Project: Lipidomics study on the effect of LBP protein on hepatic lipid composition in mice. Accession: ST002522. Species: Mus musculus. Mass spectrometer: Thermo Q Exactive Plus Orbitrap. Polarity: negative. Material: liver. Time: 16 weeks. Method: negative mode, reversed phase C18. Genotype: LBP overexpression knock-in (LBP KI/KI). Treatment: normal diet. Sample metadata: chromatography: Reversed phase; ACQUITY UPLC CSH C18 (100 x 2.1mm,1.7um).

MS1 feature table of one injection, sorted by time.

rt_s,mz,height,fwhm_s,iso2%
808,678.601,3.2e5,6,-
808,695.591,7.9e4,6,-
808,296.888,6.1e4,63,-
808,534.827,5.0e4,54,-
808,786.839,4.8e4,58,-
808,538.856,4.4e4,42,-
809,1018.738,1.2e5,6,-
809,888.666,5.9e4,13,-
809,447.906,4.7e4,28,-
809,330.865,4.5e4,76,-
809,522.831,3.9e4,59,-
810,726.556,3.0e5,8,-
810,392.854,4.7e4,85,-
810,938.680,4.7e4,6,-
812,1009.579,9.0e4,11,-
812,1189.591,7.8e4,7,-
812,299.000,4.9e4,8,-
812,527.356,4.4e4,44,-
812,238.868,4.2e4,30,-
812,299.959,3.9e4,36,-
813,985.632,2.8e5,7,47
813,1005.615,2.0e5,7,-
813,989.644,1.8e5,7,-
813,1057.631,1.6e5,7,-
813,1053.619,1.5e5,7,51
813,1073.603,1.5e5,7,-
813,941.593,1.3e5,7,-
813,214.921,1.3e5,7,-
813,1141.589,1.3e5,7,-
813,1267.607,1.3e5,7,-
813,1121.605,1.1e5,11,63
813,799.662,1.0e5,7,-
813,1012.646,1.0e5,5,-
813,944.659,9.6e4,7,-
813,911.648,9.4e4,8,-
813,943.648,9.0e4,5,-
813,1011.637,8.9e4,7,-
813,215.173,8.1e4,7,-
813,1209.575,7.6e4,10,-
813,294.177,7.2e4,8,-
813,361.161,6.7e4,12,-
813,1069.601,6.3e4,7,-
813,1277.562,6.1e4,7,-
813,214.949,5.9e4,63,-
813,506.333,5.7e4,8,-
813,973.666,5.4e4,5,-
813,1148.618,5.4e4,5,-
813,309.169,5.2e4,12,-
813,1041.654,5.2e4,5,-
813,691.533,5.2e4,19,-
813,1072.597,4.6e4,5,-
813,271.153,3.9e4,7,-
815,1131.634,3.5e5,8,24
815,1199.621,1.8e5,8,-
815,1125.617,1.5e5,7,-
815,876.677,1.3e5,7,-
815,1004.612,1.0e5,8,-
815,1193.603,9.7e4,7,-
815,1001.615,9.0e4,7,-
815,1261.590,8.0e4,8,-
815,1079.623,7.5e4,10,-
815,805.619,7.3e4,10,-
815,493.239,6.0e4,28,-
815,1257.579,5.5e4,7,-
815,253.143,4.9e4,39,-
815,231.869,4.6e4,8,-
815,1329.576,4.5e4,5,-
815,221.153,4.3e4,10,-
815,513.376,3.8e4,33,-
816,1335.597,5.7e4,5,-
816,700.478,4.6e4,14,-
819,872.678,1.5e5,5,-
820,682.816,4.1e4,14,-
821,530.862,2.6e5,172,-
821,215.067,5.1e4,47,-
821,582.806,4.9e4,15,-
821,463.893,4.0e4,10,-
823,914.681,8.7e4,6,-
823,827.386,4.5e4,11,-
824,411.878,5.8e4,168,-
824,618.847,5.4e4,143,-
824,594.844,5.0e4,41,-
824,363.940,4.7e4,111,-
824,792.788,4.3e4,12,-
826,520.833,1.0e5,108,-
826,385.936,6.8e4,163,-
826,644.847,6.8e4,53,-
826,730.819,5.1e4,97,-
826,515.893,4.8e4,9,-
827,760.603,2.5e5,7,-
827,705.593,2.1e5,6,-
827,728.535,1.5e5,6,-
827,724.868,1.3e5,101,-
827,791.533,1.1e5,6,-
827,430.925,9.5e4,162,-
827,576.860,9.1e4,33,-
827,672.856,7.9e4,70,-
827,781.503,7.3e4,6,-
827,570.835,6.3e4,37,-
827,724.800,6.1e4,34,-
